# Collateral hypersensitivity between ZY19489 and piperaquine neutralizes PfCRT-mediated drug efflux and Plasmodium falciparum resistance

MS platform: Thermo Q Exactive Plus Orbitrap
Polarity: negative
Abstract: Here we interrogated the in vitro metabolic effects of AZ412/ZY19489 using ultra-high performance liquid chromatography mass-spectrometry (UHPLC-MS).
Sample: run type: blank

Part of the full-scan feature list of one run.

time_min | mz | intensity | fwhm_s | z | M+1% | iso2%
16.51 | 256.119 | 8.8e4 | 30 | 1 | 12 | -
16.52 | 292.139 | 7.3e4 | 7 | - | - | -
16.54 | 284.223 | 1.3e5 | 14 | 1 | 16 | -
16.54 | 316.140 | 1.2e5 | 12 | 1 | 15 | -
16.56 | 397.308 | 1.8e5 | 9 | 1 | 24 | -
16.58 | 273.182 | 9.0e4 | 10 | 1 | 17 | -
16.58 | 355.297 | 5.3e4 | 10 | 1 | 25 | -
16.61 | 415.318 | 1.1e5 | 12 | 1 | 25 | -
16.62 | 250.181 | 1.0e5 | 8 | 1 | 15 | -
16.63 | 285.255 | 9.7e4 | 16 | 1 | 18 | -
16.65 | 358.224 | 1.2e5 | 16 | 1 | 20 | -
16.65 | 515.407 | 7.9e4 | 8 | 1 | 28 | -
16.66 | 432.261 | 9.4e4 | 6 | 1 | 22 | -
16.66 | 458.313 | 6.8e4 | 7 | 1 | 24 | -
16.66 | 499.412 | 6.2e4 | 10 | 1 | 30 | -
16.67 | 273.113 | 4.8e5 | 8 | 1 | 8 | 17
16.67 | 265.127 | 4.3e5 | 10 | 1 | 10 | 2
16.67 | 272.117 | 3.4e5 | 8 | 1 | 8 | 17
16.67 | 327.199 | 3.0e5 | 5 | 1 | 16 | -
16.67 | 264.131 | 2.1e5 | 10 | 1 | 8 | 20
16.67 | 388.271 | 2.0e5 | 10 | 1 | 23 | -
16.67 | 341.195 | 1.2e5 | 6 | 1 | 19 | 10
16.67 | 333.192 | 1.1e5 | 9 | 1 | 19 | -
16.67 | 357.049 | 1.0e5 | 8 | 1 | 10 | -
16.67 | 317.120 | 9.9e4 | 8 | 1 | 7 | 12
16.67 | 316.124 | 9.8e4 | 8 | - | - | -
16.67 | 271.120 | 8.5e4 | 8 | - | - | -
16.67 | 287.129 | 7.9e4 | 9 | - | - | -
16.67 | 326.202 | 7.7e4 | 5 | - | - | -
16.67 | 402.250 | 7.3e4 | 14 | 1 | 20 | -
16.67 | 332.208 | 6.4e4 | 12 | 1 | 17 | -
16.67 | 402.287 | 5.8e4 | 9 | 1 | 22 | -
16.69 | 446.349 | 8.6e4 | 7 | 1 | 26 | -
16.70 | 517.423 | 1.9e5 | 8 | 1 | 28 | 5
16.74 | 296.187 | 2.9e5 | 8 | 1 | 18 | -
16.75 | 392.264 | 1.3e5 | 11 | 1 | 14 | -
16.75 | 290.198 | 6.8e4 | 31 | 1 | 17 | -
16.76 | 261.135 | 1.4e5 | 7 | 1 | 13 | -
16.77 | 533.418 | 5.9e4 | 7 | - | - | -
16.80 | 282.148 | 3.4e5 | 5 | 1 | 12 | 31
16.80 | 360.182 | 2.0e5 | 10 | 1 | 13 | 10
16.80 | 256.156 | 1.8e5 | 9 | - | - | -
16.80 | 359.186 | 1.5e5 | 10 | 1 | 11 | 17
16.80 | 300.218 | 1.2e5 | 10 | 1 | 16 | -
16.80 | 272.168 | 9.8e4 | 12 | 1 | 17 | -
16.80 | 292.177 | 8.3e4 | 11 | 1 | 14 | -
16.80 | 350.219 | 7.7e4 | 9 | 1 | 14 | -
16.80 | 395.292 | 7.2e4 | 14 | 1 | 26 | -
16.81 | 306.193 | 6.5e4 | 14 | 1 | 19 | 15
16.84 | 387.287 | 7.9e4 | 12 | 1 | 25 | -
16.84 | 404.266 | 5.7e4 | 17 | 1 | 24 | -
16.85 | 264.245 | 6.8e4 | 14 | 1 | 18 | -
16.85 | 288.201 | 5.7e4 | 15 | - | - | -
16.86 | 300.182 | 8.1e4 | 13 | - | - | -
16.89 | 287.198 | 3.6e5 | 15 | - | - | -
16.89 | 263.153 | 6.5e4 | 14 | 1 | 15 | 33
16.92 | 268.228 | 2.0e5 | 20 | 1 | 18 | -
16.93 | 393.290 | 8.8e4 | 23 | 1 | 23 | -
16.98 | 259.166 | 3.8e5 | 14 | 1 | 13 | -
17.01 | 295.143 | 5.4e4 | 16 | - | - | -
17.03 | 264.161 | 6.7e4 | 10 | 1 | 16 | -
17.03 | 279.107 | 6.4e4 | 7 | - | - | -
17.04 | 328.250 | 7.4e4 | 9 | 1 | 18 | -
17.10 | 413.339 | 1.1e5 | 14 | 1 | 25 | -
17.10 | 279.208 | 5.8e4 | 10 | 1 | 22 | -
17.10 | 306.154 | 5.5e4 | 8 | - | - | -
17.11 | 459.308 | 7.7e4 | 8 | 1 | 25 | -
17.12 | 317.158 | 3.5e5 | 9 | 1 | 3 | 25
17.12 | 425.266 | 6.0e4 | 7 | 1 | 33 | -
17.13 | 294.133 | 1.4e5 | 8 | 1 | 13 | -
17.14 | 253.156 | 6.3e4 | 14 | - | - | -
17.15 | 271.155 | 6.2e4 | 9 | - | - | -
17.16 | 302.197 | 3.4e5 | 15 | 1 | 17 | -
17.16 | 326.198 | 1.8e5 | 10 | 1 | 19 | -
17.21 | 340.261 | 5.9e4 | 8 | 1 | 20 | -
17.23 | 285.255 | 2.2e5 | 14 | 1 | 16 | -
17.24 | 345.276 | 1.9e5 | 14 | 1 | 20 | -
17.25 | 355.261 | 4.2e5 | 10 | 1 | 21 | -
17.25 | 258.135 | 1.5e5 | 13 | 1 | 13 | -
17.30 | 254.140 | 4.0e5 | 7 | 1 | 14 | -
17.30 | 268.119 | 2.5e5 | 7 | 1 | 14 | -
17.31 | 401.339 | 1.0e5 | 18 | 1 | 26 | -
17.31 | 391.268 | 9.0e4 | 7 | 1 | 16 | 36
17.31 | 355.297 | 6.0e4 | 10 | 1 | 25 | -
17.33 | 392.264 | 1.9e5 | 7 | 1 | 17 | -
17.36 | 404.287 | 8.9e4 | 11 | - | - | -
17.37 | 433.275 | 6.0e4 | 7 | 1 | 16 | 20
17.38 | 268.192 | 1.2e5 | 11 | 1 | 19 | -
17.38 | 503.388 | 1.1e5 | 6 | 1 | 27 | -
17.38 | 459.381 | 9.6e4 | 6 | 1 | 27 | -
17.38 | 382.258 | 7.4e4 | 7 | 1 | 22 | -
17.38 | 434.271 | 7.4e4 | 9 | 1 | 16 | -
17.38 | 314.270 | 6.2e4 | 7 | 1 | 21 | -
17.39 | 250.181 | 8.1e4 | 9 | 1 | 16 | -
17.39 | 333.150 | 6.2e4 | 12 | - | - | -
17.40 | 317.245 | 2.4e5 | 7 | 1 | 17 | -
17.40 | 334.147 | 5.7e4 | 13 | - | - | -
17.43 | 529.422 | 1.5e5 | 7 | 1 | 34 | -
17.44 | 303.192 | 8.9e4 | 13 | 1 | 16 | -
17.45 | 324.255 | 2.4e5 | 7 | 1 | 20 | -
17.45 | 403.282 | 1.4e5 | 6 | - | - | -
17.45 | 362.177 | 9.7e4 | 8 | - | - | -
17.45 | 361.181 | 6.8e4 | 8 | - | - | -
17.45 | 406.184 | 6.0e4 | 8 | 1 | 22 | -
17.45 | 280.138 | 5.6e4 | 7 | - | - | -
17.46 | 342.229 | 3.5e5 | 9 | 1 | 19 | -
17.46 | 264.137 | 2.5e5 | 8 | 1 | 12 | 34
17.46 | 282.208 | 2.1e5 | 11 | 1 | 17 | -
17.46 | 294.170 | 1.3e5 | 8 | 1 | 13 | -
17.46 | 388.271 | 8.6e4 | 8 | 1 | 25 | -
17.46 | 426.107 | 6.6e4 | 7 | - | - | -
17.46 | 405.188 | 6.1e4 | 8 | - | - | -
17.48 | 499.412 | 1.9e5 | 7 | 1 | 32 | -
17.49 | 429.370 | 1.3e5 | 11 | 1 | 31 | -
17.49 | 352.247 | 7.6e4 | 12 | 1 | 19 | -
17.49 | 252.197 | 5.3e4 | 11 | - | - | -
17.50 | 259.119 | 6.4e4 | 13 | 1 | 14 | -
17.50 | 331.265 | 5.4e4 | 10 | - | - | -
17.51 | 332.262 | 2.1e5 | 12 | 1 | 18 | 11
17.51 | 376.269 | 1.9e5 | 10 | - | - | -
17.51 | 375.273 | 9.0e4 | 10 | 1 | 16 | -
17.53 | 261.135 | 1.9e5 | 7 | 1 | 12 | -
17.53 | 351.266 | 1.3e5 | 10 | 1 | 26 | -
17.53 | 318.192 | 5.5e4 | 20 | - | - | -
17.56 | 390.248 | 6.2e4 | 8 | - | - | -
17.59 | 256.120 | 2.7e5 | 8 | 1 | 13 | -
17.59 | 258.171 | 1.5e5 | 15 | 1 | 15 | -
17.59 | 483.417 | 7.4e4 | 6 | 1 | 27 | -
17.60 | 252.125 | 1.5e5 | 6 | 1 | 15 | -
17.60 | 267.172 | 5.9e4 | 8 | 1 | 17 | -
17.61 | 357.240 | 1.2e5 | 8 | 1 | 20 | -
17.61 | 316.141 | 1.1e5 | 7 | 1 | 15 | -
17.61 | 254.104 | 7.9e4 | 6 | - | - | -
17.62 | 358.907 | 5.6e4 | 46 | - | - | -
17.64 | 306.045 | 9.3e4 | 31 | - | - | -
17.64 | 305.049 | 7.2e4 | 32 | - | - | -
17.65 | 334.186 | 1.3e5 | 6 | 1 | 11 | -
17.65 | 333.189 | 6.7e4 | 6 | - | - | -
17.65 | 307.041 | 6.4e4 | 29 | - | - | -
17.65 | 307.155 | 5.3e4 | 7 | - | - | -
17.66 | 270.135 | 3.7e5 | 14 | 1 | 14 | -
17.66 | 271.240 | 1.7e5 | 8 | 1 | 16 | -
17.66 | 331.261 | 1.0e5 | 10 | - | - | -
17.66 | 264.034 | 9.9e4 | 58 | - | - | -
17.66 | 265.030 | 6.5e4 | 62 | - | - | -
17.70 | 258.135 | 4.2e5 | 8 | 1 | 13 | -
17.70 | 375.279 | 2.0e5 | 8 | 1 | 19 | 30
17.70 | 397.308 | 1.9e5 | 26 | 1 | 25 | -
17.71 | 385.308 | 3.0e5 | 8 | 1 | 21 | -
17.72 | 359.256 | 2.2e5 | 14 | 1 | 20 | -
17.72 | 339.302 | 2.1e5 | 10 | 1 | 21 | -
17.72 | 274.130 | 1.1e5 | 8 | 1 | 12 | -
17.72 | 323.162 | 5.6e4 | 6 | - | - | -
17.73 | 332.208 | 1.1e5 | 8 | 1 | 19 | -
17.73 | 277.192 | 9.0e4 | 8 | 1 | 16 | -
17.74 | 288.146 | 2.3e5 | 6 | 1 | 14 | -
17.75 | 321.182 | 1.1e5 | 6 | 1 | 18 | -
17.75 | 379.297 | 1.0e5 | 6 | 1 | 25 | -
17.76 | 278.176 | 3.6e5 | 15 | 1 | 17 | -
17.76 | 250.182 | 3.5e5 | 7 | 1 | 16 | -
17.76 | 293.140 | 2.8e5 | 7 | 1 | 19 | -
17.76 | 338.198 | 2.0e5 | 7 | 1 | 20 | -
17.76 | 289.127 | 9.9e4 | 6 | - | - | -
17.76 | 269.187 | 9.5e4 | 13 | 1 | 18 | -
17.76 | 286.203 | 6.7e4 | 12 | 1 | 19 | -
17.77 | 273.171 | 6.3e4 | 8 | - | - | -
17.79 | 459.307 | 6.2e4 | 6 | 1 | 26 | -
17.80 | 318.154 | 4.4e5 | 6 | 1 | 12 | 4
17.80 | 317.158 | 2.1e5 | 6 | 1 | 8 | 25
17.80 | 334.149 | 1.6e5 | 6 | 1 | 13 | -
17.80 | 294.133 | 9.9e4 | 6 | 1 | 13 | -
17.80 | 333.153 | 7.7e4 | 6 | - | - | -
17.80 | 441.298 | 6.4e4 | 6 | 1 | 25 | -
17.81 | 439.282 | 2.5e5 | 5 | 1 | 25 | -
17.81 | 455.277 | 1.1e5 | 5 | 1 | 24 | -
17.81 | 422.303 | 8.0e4 | 4 | 1 | 25 | -
17.84 | 253.156 | 1.1e5 | 8 | - | - | -
17.84 | 307.239 | 6.9e4 | 6 | 1 | 21 | -
17.85 | 260.187 | 9.0e4 | 18 | - | - | -
17.85 | 328.250 | 8.2e4 | 7 | 1 | 18 | -
17.86 | 356.208 | 2.6e5 | 7 | 1 | 19 | -
17.86 | 352.247 | 7.7e4 | 6 | 1 | 20 | -
17.86 | 276.160 | 6.4e4 | 6 | - | - | -
17.86 | 331.266 | 5.9e4 | 6 | - | - | -
17.87 | 332.262 | 2.6e5 | 6 | 1 | 17 | 8
17.87 | 266.213 | 1.2e5 | 7 | 1 | 19 | -
17.87 | 376.269 | 1.1e5 | 6 | - | - | -
17.87 | 281.224 | 7.9e4 | 7 | - | - | -
17.87 | 256.167 | 5.9e4 | 6 | - | - | -
17.88 | 300.146 | 5.5e4 | 24 | - | - | -
17.89 | 260.150 | 5.1e5 | 6 | 1 | 14 | -
17.89 | 286.130 | 1.4e5 | 6 | 1 | 13 | -
17.90 | 338.270 | 3.4e5 | 5 | 1 | 22 | -
17.90 | 453.443 | 6.9e4 | 7 | 1 | 30 | -
17.91 | 282.244 | 3.1e5 | 6 | 1 | 18 | -
17.91 | 325.177 | 5.3e4 | 12 | - | - | -
17.93 | 261.134 | 4.2e5 | 5 | 1 | 14 | -
17.93 | 279.019 | 9.2e4 | 5 | - | - | -
17.93 | 551.060 | 8.9e4 | 4 | - | - | -
17.93 | 388.157 | 6.7e4 | 5 | - | - | -
